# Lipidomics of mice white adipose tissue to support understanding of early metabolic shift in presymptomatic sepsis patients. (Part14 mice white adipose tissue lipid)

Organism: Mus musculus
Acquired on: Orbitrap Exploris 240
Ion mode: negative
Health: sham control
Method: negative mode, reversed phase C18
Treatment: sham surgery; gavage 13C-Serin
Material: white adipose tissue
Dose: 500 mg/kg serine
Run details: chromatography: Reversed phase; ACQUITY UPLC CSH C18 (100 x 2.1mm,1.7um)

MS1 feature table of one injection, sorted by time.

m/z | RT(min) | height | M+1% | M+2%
209.834 | 0.54 | 7.9e5 | - | -
257.819 | 0.54 | 6.0e5 | - | -
255.822 | 0.54 | 5.8e5 | - | -
221.889 | 0.54 | 3.0e5 | - | -
219.892 | 0.54 | 2.9e5 | - | -
339.916 | 0.54 | 2.1e5 | - | -
259.816 | 0.54 | 2.0e5 | - | -
341.913 | 0.54 | 1.5e5 | - | -
228.846 | 0.56 | 9.5e5 | - | -
242.898 | 0.56 | 8.0e5 | - | -
230.843 | 0.56 | 6.3e5 | - | -
244.895 | 0.56 | 5.6e5 | - | -
265.904 | 0.56 | 3.3e5 | - | -
206.855 | 0.56 | 2.6e5 | - | -
278.828 | 0.56 | 2.1e5 | - | -
232.840 | 0.56 | 1.6e5 | - | -
280.825 | 0.56 | 1.3e5 | - | -
252.927 | 0.57 | 1.4e5 | - | -
280.952 | 0.58 | 2.3e5 | - | -
378.917 | 0.58 | 1.7e5 | - | -
294.953 | 0.58 | 1.6e5 | - | -
226.966 | 0.59 | 2.8e5 | 13 | -
758.217 | 0.59 | 1.6e5 | - | -
520.178 | 0.59 | 1.6e5 | - | -
760.214 | 0.60 | 1.6e5 | - | -
225.897 | 0.61 | 1.7e5 | - | -
221.025 | 0.62 | 4.3e5 | - | -
228.960 | 0.62 | 3.1e5 | - | -
207.976 | 0.62 | 2.5e5 | - | -
230.958 | 0.62 | 2.4e5 | - | -
204.974 | 0.62 | 2.1e5 | - | -
239.949 | 0.62 | 1.4e5 | - | -
291.885 | 0.63 | 5.7e5 | - | -
260.932 | 0.63 | 4.2e5 | - | -
288.936 | 0.63 | 4.1e5 | 23 | -
301.914 | 0.63 | 3.9e5 | 19 | 42
293.882 | 0.63 | 3.8e5 | - | -
282.989 | 0.63 | 3.7e5 | - | -
300.999 | 0.63 | 3.0e5 | - | -
337.890 | 0.63 | 2.2e5 | - | -
327.862 | 0.63 | 2.0e5 | - | -
461.978 | 0.63 | 1.8e5 | - | -
352.933 | 0.63 | 1.6e5 | - | -
289.906 | 0.64 | 9.8e5 | 9 | 62
301.931 | 0.64 | 8.0e5 | 14 | 8
535.996 | 0.64 | 7.9e5 | 33 | 24
385.961 | 0.64 | 6.6e5 | 22 | -
225.008 | 0.64 | 4.6e5 | - | -
225.025 | 0.64 | 3.2e5 | - | -
262.930 | 0.64 | 3.2e5 | - | -
342.992 | 0.64 | 3.0e5 | 31 | -
254.937 | 0.64 | 2.1e5 | - | -
241.039 | 0.64 | 2.0e5 | - | -
497.954 | 0.64 | 2.0e5 | - | -
349.916 | 0.64 | 1.7e5 | - | -
369.898 | 0.64 | 1.7e5 | - | -
507.983 | 0.64 | 1.6e5 | - | -
431.985 | 0.64 | 1.5e5 | - | -
297.939 | 0.64 | 1.3e5 | - | -
384.000 | 0.65 | 8.0e5 | 24 | 16
365.903 | 0.65 | 7.9e5 | 22 | 82
459.998 | 0.65 | 6.0e5 | 29 | 25
224.027 | 0.65 | 4.7e5 | - | -
209.039 | 0.65 | 1.9e5 | - | -
357.966 | 0.65 | 1.8e5 | - | -
479.029 | 0.65 | 1.8e5 | - | -
255.945 | 0.65 | 1.7e5 | - | -
373.935 | 0.65 | 1.7e5 | - | -
253.015 | 0.65 | 1.6e5 | - | -
325.017 | 0.65 | 1.6e5 | - | -
361.917 | 0.65 | 1.5e5 | - | -
387.000 | 0.65 | 1.4e5 | - | -
293.900 | 0.65 | 1.4e5 | - | -
355.047 | 0.65 | 1.3e5 | - | -
265.973 | 0.66 | 1.6e5 | - | -
479.944 | 0.67 | 1.4e5 | 39 | -
319.080 | 0.67 | 1.3e5 | - | -
610.015 | 0.69 | 1.6e5 | - | -
321.059 | 0.70 | 2.9e5 | - | -
351.790 | 0.70 | 1.6e5 | - | -
439.922 | 0.71 | 2.5e5 | - | -
441.919 | 0.71 | 2.3e5 | - | -
407.940 | 0.71 | 2.0e5 | - | -
411.979 | 0.71 | 1.9e5 | - | -
557.928 | 0.71 | 1.4e5 | - | -
461.019 | 0.71 | 1.4e5 | - | -
449.951 | 0.72 | 4.6e5 | 25 | 52
502.138 | 0.72 | 1.3e5 | - | -
267.002 | 0.73 | 4.5e5 | - | -
304.958 | 0.73 | 3.5e5 | - | -
203.065 | 0.73 | 3.3e5 | - | -
210.884 | 0.73 | 2.3e5 | - | -
505.017 | 0.73 | 2.1e5 | - | -
212.882 | 0.73 | 1.9e5 | - | -
353.031 | 0.73 | 1.7e5 | - | -
520.268 | 0.74 | 8.7e5 | 33 | -
323.969 | 0.74 | 8.3e5 | 19 | 43
295.091 | 0.74 | 8.2e5 | - | -
374.245 | 0.74 | 8.2e5 | - | -
420.250 | 0.74 | 8.1e5 | 20 | -
315.058 | 0.74 | 6.9e5 | - | -
219.060 | 0.74 | 6.5e5 | 19 | -
569.209 | 0.74 | 6.5e5 | - | -
397.002 | 0.74 | 6.4e5 | - | -
529.166 | 0.74 | 5.9e5 | - | -
267.096 | 0.74 | 5.4e5 | - | -
373.045 | 0.74 | 4.7e5 | 26 | -
351.034 | 0.74 | 3.1e5 | - | -
558.119 | 0.74 | 2.8e5 | - | -
379.069 | 0.74 | 2.7e5 | - | -
488.237 | 0.74 | 2.2e5 | - | -
502.859 | 0.74 | 2.2e5 | - | -
317.037 | 0.74 | 2.1e5 | - | -
400.859 | 0.74 | 2.0e5 | - | -
277.184 | 0.74 | 1.9e5 | - | -
277.145 | 0.74 | 1.9e5 | - | -
527.935 | 0.74 | 1.6e5 | - | -
536.066 | 0.74 | 1.6e5 | - | -
486.882 | 0.74 | 1.6e5 | - | -
325.184 | 0.75 | 7.9e5 | 20 | -
203.087 | 0.75 | 7.5e5 | - | -
226.007 | 0.75 | 6.7e5 | - | -
395.005 | 0.75 | 6.4e5 | - | -
421.226 | 0.75 | 6.2e5 | - | -
351.074 | 0.75 | 6.1e5 | - | -
339.200 | 0.75 | 5.1e5 | - | -
404.150 | 0.75 | 5.0e5 | - | -
661.249 | 0.75 | 4.6e5 | - | -
578.033 | 0.75 | 4.5e5 | - | -
493.242 | 0.75 | 4.0e5 | - | -
338.984 | 0.75 | 4.0e5 | - | -
548.091 | 0.75 | 3.7e5 | - | -
325.076 | 0.75 | 3.6e5 | - | -
203.074 | 0.75 | 3.0e5 | - | -
438.970 | 0.75 | 2.9e5 | - | -
436.972 | 0.75 | 2.6e5 | - | -
261.106 | 0.75 | 2.2e5 | - | -
570.846 | 0.75 | 2.1e5 | - | -
293.178 | 0.75 | 2.0e5 | - | -
248.900 | 0.75 | 1.9e5 | - | -
487.113 | 0.75 | 1.9e5 | - | -
387.959 | 0.75 | 1.7e5 | - | -
677.221 | 0.75 | 1.5e5 | - | -
321.982 | 0.76 | 7.4e5 | 35 | -
240.059 | 0.76 | 7.0e5 | - | -
241.057 | 0.76 | 4.5e5 | - | -
227.005 | 0.76 | 4.5e5 | - | -
339.056 | 0.76 | 3.8e5 | - | -
434.872 | 0.76 | 2.9e5 | - | -
476.011 | 0.76 | 2.4e5 | - | -
329.030 | 0.76 | 2.4e5 | - | -
393.084 | 0.76 | 2.3e5 | - | -
459.203 | 0.76 | 2.0e5 | - | -
201.071 | 0.76 | 1.9e5 | - | -
375.024 | 0.76 | 1.9e5 | - | -
384.950 | 0.76 | 1.8e5 | - | -
742.152 | 0.76 | 1.4e5 | - | -
503.084 | 0.77 | 9.5e5 | 50 | 28
381.987 | 0.77 | 9.0e5 | 30 | -
261.114 | 0.77 | 8.0e5 | - | -
530.042 | 0.77 | 7.6e5 | 43 | -
405.011 | 0.77 | 5.3e5 | 36 | -
327.034 | 0.77 | 5.1e5 | - | -
459.980 | 0.77 | 5.0e5 | - | -
475.197 | 0.77 | 4.8e5 | - | -
608.036 | 0.77 | 4.6e5 | 55 | 46
418.894 | 0.77 | 1.6e5 | - | -
310.870 | 0.77 | 1.5e5 | - | -
431.968 | 0.77 | 1.5e5 | - | -
423.936 | 0.78 | 8.9e5 | 24 | 46
371.958 | 0.78 | 8.2e5 | 19 | -
365.090 | 0.78 | 7.2e5 | 27 | -
431.027 | 0.78 | 6.7e5 | 24 | -
328.955 | 0.78 | 5.6e5 | - | -
377.946 | 0.78 | 5.6e5 | 20 | -
451.969 | 0.78 | 3.6e5 | 23 | -
398.035 | 0.78 | 2.5e5 | - | -
330.953 | 0.78 | 2.2e5 | - | -
339.992 | 0.78 | 2.1e5 | - | -
400.972 | 0.78 | 2.0e5 | - | -
465.983 | 0.78 | 1.6e5 | - | -
329.964 | 0.78 | 1.4e5 | - | -
293.087 | 0.79 | 7.9e5 | - | -
396.959 | 0.79 | 4.6e5 | - | -
399.035 | 0.79 | 4.2e5 | 25 | -
371.041 | 0.79 | 2.1e5 | - | -
386.931 | 0.79 | 1.8e5 | - | -
239.129 | 0.79 | 1.5e5 | - | -
518.057 | 0.79 | 1.3e5 | - | -
367.918 | 0.80 | 5.0e5 | - | -
371.066 | 0.80 | 4.9e5 | 32 | 22
488.994 | 0.80 | 2.6e5 | - | -
427.989 | 0.80 | 1.5e5 | - | -
549.090 | 0.82 | 9.6e5 | 42 | -
283.067 | 0.82 | 3.4e5 | - | -
367.987 | 0.82 | 1.8e5 | - | -
361.929 | 0.82 | 1.6e5 | - | -
399.901 | 0.83 | 8.3e5 | 20 | 100
401.993 | 0.83 | 6.1e5 | 17 | -
415.086 | 0.83 | 5.7e5 | 25 | -
391.963 | 0.83 | 5.7e5 | - | -
603.991 | 0.83 | 5.7e5 | 45 | 101
818.110 | 0.83 | 5.3e5 | 59 | -
413.923 | 0.83 | 5.3e5 | 20 | -
285.065 | 0.83 | 5.0e5 | - | -
451.016 | 0.83 | 4.7e5 | 35 | -
622.052 | 0.83 | 4.3e5 | 50 | -
469.941 | 0.83 | 4.2e5 | 36 | 59
612.024 | 0.83 | 4.1e5 | - | -
417.046 | 0.83 | 4.0e5 | 27 | -
403.895 | 0.83 | 3.9e5 | - | -
407.933 | 0.83 | 3.4e5 | - | -
434.010 | 0.83 | 2.7e5 | - | -
417.962 | 0.83 | 2.6e5 | - | -
459.912 | 0.83 | 2.5e5 | 26 | 89
393.960 | 0.83 | 2.4e5 | - | -
469.021 | 0.83 | 2.3e5 | - | -
444.040 | 0.83 | 2.3e5 | - | -
232.764 | 0.83 | 2.3e5 | - | -
445.040 | 0.83 | 1.8e5 | - | -
378.205 | 0.83 | 1.7e5 | - | -
234.761 | 0.83 | 1.6e5 | - | -
493.063 | 0.83 | 1.5e5 | - | -
432.936 | 0.83 | 1.4e5 | - | -
487.993 | 0.84 | 5.7e5 | - | -
540.115 | 0.84 | 5.6e5 | - | -
682.054 | 0.84 | 2.0e5 | - | -
333.118 | 0.84 | 1.7e5 | - | -
489.991 | 0.84 | 1.4e5 | 41 | -
530.086 | 0.85 | 8.0e5 | - | -
336.025 | 0.85 | 7.0e5 | - | -
459.039 | 0.85 | 5.8e5 | 35 | -
511.162 | 0.85 | 4.7e5 | 35 | -
532.084 | 0.85 | 3.7e5 | - | -
346.054 | 0.85 | 3.3e5 | - | -
494.109 | 0.85 | 3.0e5 | - | -
338.022 | 0.85 | 2.3e5 | - | -
325.996 | 0.86 | 8.1e5 | 15 | 57
477.964 | 0.86 | 6.3e5 | 38 | 55
309.174 | 0.86 | 2.0e5 | - | -
642.033 | 0.87 | 5.5e5 | 50 | 59
568.128 | 0.87 | 4.8e5 | 43 | -
623.109 | 0.87 | 3.4e5 | - | -
441.937 | 0.88 | 9.5e5 | 25 | -
445.976 | 0.88 | 9.2e5 | 23 | -
451.966 | 0.88 | 8.9e5 | 24 | -
606.057 | 0.88 | 7.4e5 | 52 | 32
497.954 | 0.88 | 5.8e5 | 34 | 37
507.983 | 0.88 | 5.5e5 | 31 | 20
470.978 | 0.88 | 5.3e5 | 29 | -
313.078 | 0.88 | 5.2e5 | - | -
473.054 | 0.88 | 3.7e5 | 24 | -
525.988 | 0.88 | 3.7e5 | 38 | -
299.026 | 0.88 | 3.5e5 | - | -
460.950 | 0.88 | 3.3e5 | 21 | 50
472.054 | 0.88 | 2.2e5 | - | -
421.226 | 0.88 | 2.1e5 | - | -
474.994 | 0.88 | 1.9e5 | - | -
479.030 | 0.88 | 1.7e5 | 45 | -
461.037 | 0.88 | 1.7e5 | - | -
396.001 | 0.88 | 1.7e5 | 36 | -
403.048 | 0.88 | 1.6e5 | - | -
445.059 | 0.88 | 1.6e5 | - | -
678.080 | 0.88 | 1.6e5 | - | -
464.963 | 0.88 | 1.4e5 | - | -
550.030 | 0.88 | 1.3e5 | - | -
456.005 | 0.89 | 5.5e5 | 35 | -
497.034 | 0.89 | 2.3e5 | - | -
515.959 | 0.89 | 2.1e5 | - | -
380.221 | 0.89 | 1.9e5 | - | -
507.939 | 0.90 | 3.8e5 | - | -
740.041 | 0.90 | 2.7e5 | 72 | -
535.019 | 0.90 | 2.0e5 | - | -
497.910 | 0.90 | 1.7e5 | 52 | 100
389.977 | 0.90 | 1.5e5 | - | -
391.975 | 0.90 | 1.5e5 | - | -
353.200 | 0.90 | 1.4e5 | - | -
666.059 | 0.91 | 6.0e5 | 50 | -
489.014 | 0.91 | 4.9e5 | 38 | 15
427.921 | 0.91 | 2.1e5 | - | -
423.927 | 0.92 | 9.4e5 | 28 | 73
431.961 | 0.92 | 1.6e5 | - | -
562.315 | 0.95 | 4.2e5 | 40 | -
205.840 | 0.95 | 3.4e5 | - | -
473.074 | 0.95 | 1.5e5 | 41 | -
491.998 | 0.96 | 1.4e5 | - | -
680.075 | 0.97 | 9.3e5 | 62 | 41
224.027 | 0.97 | 3.0e5 | - | -
293.179 | 0.97 | 2.4e5 | - | -
402.973 | 0.97 | 1.6e5 | 24 | 50
325.184 | 0.98 | 7.8e5 | 20 | 8
406.236 | 0.98 | 5.7e5 | 23 | -
225.025 | 0.98 | 2.4e5 | - | -
474.262 | 0.98 | 2.1e5 | - | -
225.897 | 0.99 | 3.2e5 | - | -
537.076 | 0.99 | 1.8e5 | 35 | 44
233.155 | 0.99 | 1.7e5 | - | -
598.997 | 0.99 | 1.5e5 | 29 | 82
612.330 | 1.00 | 9.3e5 | - | -
507.975 | 1.01 | 3.9e5 | 31 | 54
489.050 | 1.01 | 3.3e5 | 42 | 26
533.059 | 1.01 | 1.3e5 | - | -
313.078 | 1.02 | 8.1e5 | 24 | 14
518.004 | 1.02 | 2.6e5 | 46 | 21
493.923 | 1.02 | 2.1e5 | - | -
562.012 | 1.02 | 1.9e5 | 43 | -
503.952 | 1.02 | 1.3e5 | - | -
613.334 | 1.03 | 3.3e5 | 23 | -
654.236 | 1.04 | 2.1e5 | - | -
450.262 | 1.04 | 1.6e5 | 31 | -
592.266 | 1.04 | 1.6e5 | - | -
533.999 | 1.05 | 5.5e5 | 35 | -
517.936 | 1.05 | 3.4e5 | - | -
435.082 | 1.07 | 9.2e5 | 37 | 21
425.053 | 1.07 | 2.2e5 | - | -
427.050 | 1.07 | 1.3e5 | - | -
814.060 | 1.08 | 8.8e5 | 67 | 51
519.995 | 1.08 | 8.7e5 | 36 | -
530.023 | 1.08 | 8.1e5 | 29 | -
497.910 | 1.08 | 7.9e5 | 29 | 70
515.957 | 1.08 | 7.1e5 | 22 | -
203.087 | 1.08 | 6.3e5 | - | -
571.973 | 1.08 | 6.2e5 | 45 | 60
600.007 | 1.08 | 5.4e5 | 31 | 25
538.315 | 1.08 | 5.1e5 | 27 | -
544.997 | 1.08 | 4.1e5 | 33 | 19
547.073 | 1.08 | 3.2e5 | 38 | 22
549.010 | 1.08 | 2.9e5 | - | -
865.090 | 1.08 | 2.8e5 | - | -
546.072 | 1.08 | 2.5e5 | - | -
867.083 | 1.08 | 2.3e5 | - | -
589.978 | 1.08 | 2.1e5 | - | -
553.049 | 1.08 | 2.0e5 | 45 | -
475.071 | 1.08 | 2.0e5 | - | -
534.968 | 1.08 | 2.0e5 | - | -
845.165 | 1.08 | 1.8e5 | - | -
501.905 | 1.08 | 1.8e5 | - | -
550.011 | 1.08 | 1.8e5 | - | -
367.185 | 1.08 | 1.7e5 | - | -
203.082 | 1.08 | 1.6e5 | - | -
571.054 | 1.08 | 1.6e5 | - | -
231.932 | 1.08 | 1.5e5 | - | -
565.998 | 1.08 | 1.5e5 | - | -
477.068 | 1.08 | 1.4e5 | - | -
505.944 | 1.08 | 1.4e5 | - | -
201.071 | 1.08 | 1.3e5 | - | -
582.002 | 1.09 | 6.3e5 | 47 | 29
552.273 | 1.09 | 5.3e5 | 30 | -
568.266 | 1.09 | 2.3e5 | - | -
784.993 | 1.09 | 2.1e5 | - | -
624.049 | 1.09 | 1.4e5 | - | -
221.155 | 1.10 | 8.8e5 | 12 | -
630.236 | 1.10 | 2.5e5 | - | -
496.304 | 1.10 | 1.8e5 | - | -
339.200 | 1.11 | 4.6e5 | 17 | -
398.072 | 1.11 | 1.5e5 | - | -
476.278 | 1.12 | 5.1e5 | 26 | 7
526.293 | 1.13 | 2.8e5 | 37 | -
204.974 | 1.13 | 1.6e5 | - | -
528.273 | 1.14 | 6.7e5 | 33 | 6
408.252 | 1.16 | 5.5e5 | 25 | -
609.038 | 1.16 | 1.4e5 | 47 | 39
299.002 | 1.23 | 2.8e5 | - | -
636.031 | 1.23 | 1.4e5 | 38 | -
423.140 | 1.24 | 5.0e5 | 25 | 55
526.293 | 1.24 | 3.5e5 | 33 | -
502.294 | 1.24 | 3.1e5 | 35 | -
590.346 | 1.24 | 2.1e5 | 31 | -
443.197 | 1.24 | 1.9e5 | 24 | -
433.169 | 1.24 | 1.7e5 | - | -
434.267 | 1.25 | 2.0e5 | 26 | -
284.031 | 1.25 | 1.4e5 | - | -
283.031 | 1.26 | 6.2e5 | - | -
505.980 | 1.26 | 1.4e5 | 34 | -
371.066 | 1.26 | 1.4e5 | 28 | 21
583.955 | 1.26 | 1.4e5 | 30 | -
501.941 | 1.26 | 1.4e5 | - | -
497.946 | 1.27 | 5.2e5 | 35 | 84
489.277 | 1.27 | 3.6e5 | 31 | -
563.033 | 1.27 | 2.7e5 | 48 | -
631.970 | 1.31 | 2.2e5 | 43 | 56
613.045 | 1.31 | 2.0e5 | 45 | -
511.962 | 1.32 | 7.8e5 | 40 | 79
229.874 | 1.32 | 2.1e5 | - | -
515.957 | 1.32 | 1.8e5 | 32 | -
255.233 | 1.32 | 1.7e5 | - | -
382.077 | 1.32 | 1.7e5 | - | -
587.158 | 1.32 | 1.4e5 | - | -
210.950 | 1.34 | 8.4e5 | - | -
256.955 | 1.34 | 7.2e5 | - | -
489.259 | 1.34 | 4.6e5 | 34 | -
493.242 | 1.34 | 4.1e5 | 25 | -
587.960 | 1.34 | 2.5e5 | 37 | 73
530.023 | 1.34 | 2.1e5 | 37 | -
430.024 | 1.34 | 1.9e5 | - | -
571.972 | 1.34 | 1.9e5 | - | -
597.988 | 1.34 | 1.7e5 | - | -
562.012 | 1.35 | 9.1e5 | 41 | 29
551.983 | 1.35 | 8.7e5 | 45 | 66
533.059 | 1.35 | 7.8e5 | 43 | 30
